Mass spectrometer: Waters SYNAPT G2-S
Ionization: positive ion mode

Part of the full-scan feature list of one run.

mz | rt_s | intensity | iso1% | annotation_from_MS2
178.050 | 108 | 1.2e4 | - |
192.102 | 108 | 1.1e4 | - |
254.102 | 108 | 9.0e3 | - |
245.098 | 108 | 8.8e3 | - |
194.118 | 108 | 7.1e3 | - |
169.098 | 108 | 6.9e3 | - |
204.066 | 108 | 6.4e3 | - |
417.100 | 108 | 5.6e3 | - |
212.091 | 108 | 4.9e3 | - |
184.097 | 108 | 4.8e3 | - |
138.092 | 108 | 4.6e3 | - |
131.050 | 108 | 4.2e3 | - |
180.088 | 111 | 5.4e5 | - | C7H10N5O+
197.068 | 111 | 4.0e5 | - | 1,7-dimethyluric acid, C7H8N4O3 [M+H]+
247.129 | 111 | 6.6e4 | 14 |
303.095 | 111 | 3.7e4 | 14 |
201.124 | 111 | 3.5e4 | 11 |
279.134 | 111 | 3.4e4 | - |
132.045 | 111 | 1.8e4 | - |
130.050 | 111 | 1.7e4 | - |
170.081 | 111 | 1.7e4 | - |
217.105 | 111 | 1.7e4 | - |
274.165 | 111 | 1.6e4 | - |
346.222 | 111 | 1.6e4 | - |
227.103 | 111 | 1.1e4 | - |
229.119 | 111 | 1.0e4 | - |
289.089 | 111 | 9.0e3 | - |
255.085 | 111 | 7.9e3 | - |
269.111 | 111 | 7.7e3 | - |
196.097 | 111 | 7.5e3 | - |
291.163 | 111 | 7.0e3 | - |
208.097 | 111 | 5.9e3 | - |
264.087 | 111 | 5.5e3 | - |
209.093 | 111 | 4.7e3 | - |
218.081 | 111 | 4.6e3 | - |
299.109 | 111 | 4.5e3 | - |
181.072 | 116 | 8.5e5 | 4 | C7H9N4O2+
188.071 | 116 | 4.7e5 | - |
146.061 | 116 | 2.1e5 | - | C9H8NO+
211.058 | 116 | 1.3e5 | - |
